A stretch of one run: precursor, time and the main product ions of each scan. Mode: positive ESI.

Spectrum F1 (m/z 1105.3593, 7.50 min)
{"mz": [151.0833,177.0538,178.0596,179.0705,195.0649,196.0641,197.0814,198.0810,323.1074,323.1597,339.1115,341.1341,342.1145,359.1322,371.1171,373.1342,374.1289,389.1246,391.1393,391.2882,392.1445,393.1424,503.2147,535.1735,536.1934,537.2170,553.1899,554.1954],
 "RelativeIntensity": [0.02,0.18,0.03,0.15,0.46,0.03,0.32,0.04,0.03,0.02,0.04,0.13,0.02,0.06,0.05,0.26,0.10,0.03,1.00,0.02,0.25,0.03,0.02,0.06,0.02,0.02,0.28,0.08]}

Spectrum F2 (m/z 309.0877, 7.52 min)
{"mz": [58.0672,83.0509,93.0711,117.0359,133.0350,135.0506,145.0265,147.1340,157.0884,163.0392,164.0382,231.1378],
 "RelativeIntensity": [0.02,0.02,0.03,0.06,0.03,0.09,0.14,0.02,0.02,1.00,0.10,0.03]}

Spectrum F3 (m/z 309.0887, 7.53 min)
{"mz": [89.0357,107.0541,117.0315,135.0446,136.0457,145.0274,163.0398,164.0408,249.1346],
 "RelativeIntensity": [0.03,0.03,0.08,0.08,0.02,0.10,1.00,0.11,0.02]}

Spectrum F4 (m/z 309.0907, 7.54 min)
{"mz": [83.0477,117.0361,118.0325,129.0649,135.0428,138.0700,145.0273,146.0412,149.1035,163.0394,164.0432,165.0585,205.1272],
 "RelativeIntensity": [0.03,0.04,0.02,0.02,0.18,0.02,0.17,0.04,0.02,1.00,0.10,0.02,0.03]}

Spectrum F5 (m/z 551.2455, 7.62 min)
{"mz": [71.0509,109.0627,151.0792,161.0594,163.0387,164.0448,177.0514,178.0613,179.0683,181.0433,195.0655,197.0810,198.0798,203.1782,207.1486,209.1493,289.0666,325.0834,326.0988,347.0680],
 "RelativeIntensity": [0.04,0.06,0.04,0.03,1.00,0.14,0.34,0.03,0.37,0.06,0.27,0.09,0.04,0.03,0.03,0.05,0.03,0.09,0.08,0.09]}

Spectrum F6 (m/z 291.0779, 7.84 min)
{"mz": [89.0369,93.0682,117.0334,131.0523,135.0438,145.0284,147.0449,163.0389,164.0438,165.0419,273.1455],
 "RelativeIntensity": [0.07,0.07,0.06,0.05,0.19,0.17,0.09,1.00,0.12,0.05,0.07]}

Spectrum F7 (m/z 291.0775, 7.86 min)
{"mz": [83.0477,89.0354,111.0709,117.0337,135.0424,145.0277,147.0615,163.0393,164.0428,273.1577],
 "RelativeIntensity": [0.08,0.07,0.04,0.06,0.20,0.17,0.04,1.00,0.13,0.04]}

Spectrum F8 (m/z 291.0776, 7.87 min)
{"mz": [67.0555,83.0480,85.0263,89.0386,107.0497,111.0439,117.0324,121.0339,135.0454,144.0580,145.0300,163.0400,164.0401,217.0418],
 "RelativeIntensity": [0.03,0.05,0.03,0.07,0.03,0.04,0.13,0.03,0.09,0.03,0.15,1.00,0.12,0.03]}

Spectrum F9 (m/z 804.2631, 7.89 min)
{"mz": [163.0395,164.0421,213.9337,291.0865,292.0893,293.0942,309.0978,310.1026,311.0962,325.0777,471.0930],
 "RelativeIntensity": [0.08,0.02,0.01,0.47,0.07,0.02,1.00,0.15,0.03,0.02,0.02]}

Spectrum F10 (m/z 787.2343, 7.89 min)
{"mz": [163.0397,164.0504,247.0923,291.0872,292.0851,309.0976,310.1049,311.1064,311.2281,723.2717],
 "RelativeIntensity": [0.26,0.03,0.03,0.39,0.10,1.00,0.12,0.04,0.03,0.08]}

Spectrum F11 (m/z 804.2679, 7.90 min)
{"mz": [163.0410,217.0537,291.0857,291.1782,292.0917,309.0963,309.2270,310.1027,311.1063,486.6699],
 "RelativeIntensity": [0.08,0.02,0.40,0.03,0.07,1.00,0.02,0.20,0.02,0.01]}

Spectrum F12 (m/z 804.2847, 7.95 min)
{"mz": [163.0354,217.0630,291.0859,291.3631,292.0887,293.0968,307.0777,309.0975,310.1005,311.1393,325.0768,346.8728,788.2236],
 "RelativeIntensity": [0.09,0.02,0.36,0.02,0.05,0.02,0.02,1.00,0.17,0.02,0.02,0.02,0.02]}

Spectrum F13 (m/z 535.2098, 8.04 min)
{"mz": [145.0289,177.0538,177.1217,178.0576,322.1060,339.1114,340.1211],
 "RelativeIntensity": [0.05,1.00,0.05,0.12,0.04,0.15,0.05]}

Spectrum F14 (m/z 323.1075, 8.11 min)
{"mz": [83.0487,93.0652,131.0838,133.0949,145.0273,146.0376,163.0372,163.0687,177.0545,178.0590,214.1483,247.0574,267.1802],
 "RelativeIntensity": [0.09,0.07,0.06,0.06,0.54,0.07,0.48,0.12,1.00,0.14,0.07,0.06,0.06]}

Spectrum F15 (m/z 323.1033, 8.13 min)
{"mz": [83.0508,117.0346,123.0761,133.0992,135.0433,135.0774,137.0570,143.0789,145.0270,146.0281,149.0560,151.1075,163.0403,177.0550,178.0524,245.1523,304.2503],
 "RelativeIntensity": [0.04,0.05,0.04,0.03,0.04,0.05,0.04,0.05,0.54,0.07,0.06,0.04,0.24,1.00,0.08,0.03,0.04]}

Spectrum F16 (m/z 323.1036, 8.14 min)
{"mz": [69.0299,105.0361,117.0374,131.1028,134.0368,143.0707,145.0287,146.0342,149.0591,163.0389,177.0537,178.0591],
 "RelativeIntensity": [0.02,0.03,0.06,0.02,0.02,0.03,0.29,0.04,0.06,0.11,1.00,0.09]}

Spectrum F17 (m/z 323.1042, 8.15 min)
{"mz": [83.0518,85.0310,89.0388,111.0447,114.0548,117.0322,121.1096,132.1149,145.0286,146.0353,149.0569,163.0422,177.0551,178.0544,189.0831,287.1894,307.0874],
 "RelativeIntensity": [0.04,0.04,0.03,0.04,0.03,0.10,0.03,0.03,0.35,0.04,0.05,0.19,1.00,0.10,0.03,0.03,0.03]}

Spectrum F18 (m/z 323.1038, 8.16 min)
{"mz": [83.0491,86.0965,117.0328,145.0280,146.0307,149.0615,161.1266,163.0399,177.0543,178.0598,185.1863,191.1092,200.0714,259.2053,307.1768],
 "RelativeIntensity": [0.07,0.02,0.07,0.50,0.03,0.03,0.02,0.25,1.00,0.09,0.03,0.02,0.03,0.02,0.03]}

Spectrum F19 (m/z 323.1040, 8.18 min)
{"mz": [69.0444,79.0534,83.0481,89.0344,97.0290,117.0354,131.0445,145.0276,146.0373,149.0605,163.0391,177.0539,177.1300,178.0603,181.0499],
 "RelativeIntensity": [0.03,0.05,0.04,0.03,0.06,0.09,0.03,0.36,0.04,0.06,0.29,1.00,0.04,0.10,0.02]}

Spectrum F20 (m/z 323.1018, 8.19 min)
{"mz": [83.0458,91.0542,93.0783,97.0228,109.1053,117.0306,117.0859,119.0814,133.0970,134.0365,137.0502,145.0302,147.0588,149.0805,163.0394,164.0466,177.0564,178.0574,179.0895,231.1281],
 "RelativeIntensity": [0.06,0.04,0.05,0.04,0.05,0.09,0.04,0.06,0.04,0.04,0.06,0.38,0.04,0.05,0.50,0.07,1.00,0.14,0.04,0.04]}

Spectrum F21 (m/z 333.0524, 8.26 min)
{"mz": [71.0440,81.0694,105.0789,129.0717,145.1040,151.0748,160.1050,183.1286,211.1558,217.1285,241.2113,269.1771,297.1404,318.0372,318.2130,319.0434],
 "RelativeIntensity": [0.04,0.04,0.05,0.04,0.08,0.04,0.05,0.04,0.04,0.04,0.05,0.04,0.04,1.00,0.06,0.12]}

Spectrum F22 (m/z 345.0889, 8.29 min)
{"mz": [121.0357,160.1409,209.1205,227.1497,261.1390,266.0630,269.0455,270.0559,283.0729,284.0692,284.1238,285.0727,287.0534,294.0524,297.0341,297.0850,298.0455,301.0661,311.0547,312.0594,313.0642,315.0506,316.0590,317.0507,329.0653,330.0738,330.1661,331.0714],
 "RelativeIntensity": [0.03,0.02,0.02,0.02,0.03,0.02,0.08,0.02,0.04,0.18,0.04,0.06,0.08,0.03,0.11,0.07,0.03,0.03,0.35,0.64,0.16,1.00,0.09,0.03,0.38,0.40,0.03,0.09]}

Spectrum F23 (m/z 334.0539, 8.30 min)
{"mz": [83.0573,93.0674,95.0869,99.0868,119.0867,130.0304,132.0849,137.0230,137.0706,145.0999,166.0669,171.9920,173.0570,223.1451,225.1231,272.0332,273.0282,273.1198,288.2464,301.0261,318.0377,318.1313,318.1746,319.0368,320.0413],
 "RelativeIntensity": [0.03,0.03,0.02,0.03,0.03,0.03,0.03,0.03,0.03,0.03,0.03,0.03,0.02,0.02,0.02,0.03,0.03,0.04,0.03,0.02,1.00,0.04,0.02,0.24,0.03]}

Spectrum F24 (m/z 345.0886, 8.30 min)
{"mz": [121.0287,131.0596,255.0758,256.0734,266.0543,269.0402,269.8454,270.0646,281.0703,283.0579,284.0660,285.0416,285.0790,287.0587,294.0523,297.0363,298.0530,311.0539,312.0639,313.0620,314.0652,315.0500,316.0520,317.0472,329.0674,330.0718,331.0720,332.0757],
 "RelativeIntensity": [0.03,0.02,0.02,0.02,0.02,0.09,0.02,0.02,0.02,0.03,0.19,0.02,0.05,0.09,0.03,0.11,0.04,0.36,0.63,0.16,0.03,1.00,0.22,0.02,0.40,0.54,0.10,0.02]}

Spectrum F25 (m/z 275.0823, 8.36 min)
{"mz": [83.0506,91.0500,95.0767,105.0340,105.0647,119.0474,132.0884,145.1051,147.0429,148.0488,163.1143,183.1117,197.1346,199.1455,211.1546,212.0708,228.0968],
 "RelativeIntensity": [0.05,0.14,0.05,0.06,0.06,0.29,0.05,0.11,1.00,0.09,0.04,0.05,0.06,0.06,0.05,0.07,0.07]}

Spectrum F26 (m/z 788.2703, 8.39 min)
{"mz": [147.0433,151.0283,275.0917,276.0924,293.1023,294.1023,294.1856],
 "RelativeIntensity": [0.07,0.02,0.59,0.10,1.00,0.22,0.03]}

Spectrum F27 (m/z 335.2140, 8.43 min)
{"mz": [69.0688,81.0682,91.0542,93.0705,95.0844,105.0698,107.0858,109.1008,117.0677,119.0856,121.1013,129.0696,131.0851,133.1007,143.0861,145.1019,147.1153,155.0849,157.0996,159.1140,171.1195,173.1316,185.1320,187.1477,197.1326,253.1956,271.2053,299.1998],
 "RelativeIntensity": [0.54,0.70,0.41,0.42,0.73,0.52,0.35,1.00,0.45,0.42,0.34,0.37,0.96,0.41,0.62,0.68,0.42,0.31,0.39,0.47,0.31,0.36,0.45,0.41,0.52,0.35,0.32,0.54]}

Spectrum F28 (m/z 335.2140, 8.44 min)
{"mz": [67.0527,69.0694,81.0693,91.0539,93.0700,95.0863,105.0699,107.0855,109.1007,117.0694,119.0847,129.0710,131.0852,133.1003,135.1148,143.0852,145.1010,149.1322,157.1025,159.1181,173.1334,175.1432,177.1255,185.1326,197.1318,215.1396,253.1956,271.2070],
 "RelativeIntensity": [0.29,0.50,0.65,0.44,0.36,0.72,0.52,0.33,1.00,0.53,0.50,0.42,0.46,0.42,0.23,0.45,0.65,0.24,0.33,0.45,0.30,0.25,0.22,0.46,0.46,0.26,0.37,0.29]}

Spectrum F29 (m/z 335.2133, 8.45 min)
{"mz": [67.0533,79.0551,81.0704,91.0535,93.0709,95.0862,105.0700,107.0855,109.1014,117.0686,119.0861,121.1031,129.0699,131.0840,133.1024,135.1159,143.0861,145.1028,147.1158,157.1008,159.1159,161.1348,175.1496,185.1364,187.1492,197.1354,253.1972,271.2021],
 "RelativeIntensity": [0.37,0.33,0.74,0.73,0.34,1.00,0.68,0.41,0.86,0.54,0.55,0.33,0.58,0.90,0.42,0.28,0.58,0.86,0.30,0.42,0.34,0.30,0.31,0.46,0.29,0.55,0.29,0.48]}

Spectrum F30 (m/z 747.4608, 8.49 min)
{"mz": [123.1133,127.1126,131.0848,173.1283,197.1356,243.2024,253.1951,254.2009,271.2036,272.2041,273.2259,281.1963,289.2209,299.2005,300.2016,317.2119,318.2160,331.2220,332.2244,335.2184,336.2439,341.2124,359.2220,360.2277,360.2781,377.2305,378.2385,516.5707],
 "RelativeIntensity": [0.08,0.24,0.09,0.05,0.05,0.05,0.24,0.08,0.85,0.19,0.05,0.08,0.09,1.00,0.34,0.31,0.10,0.47,0.12,0.18,0.05,0.08,0.43,0.17,0.09,0.38,0.11,0.06]}

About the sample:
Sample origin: Eremophila crenulata
Mass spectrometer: micrOTOF-Q II
Study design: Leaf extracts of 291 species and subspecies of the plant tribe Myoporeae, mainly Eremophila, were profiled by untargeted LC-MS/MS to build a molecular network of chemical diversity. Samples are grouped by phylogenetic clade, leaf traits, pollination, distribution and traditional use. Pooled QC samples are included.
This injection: setting: eremean; material: leaf extract; phylogenetic clade: h11
Dataset: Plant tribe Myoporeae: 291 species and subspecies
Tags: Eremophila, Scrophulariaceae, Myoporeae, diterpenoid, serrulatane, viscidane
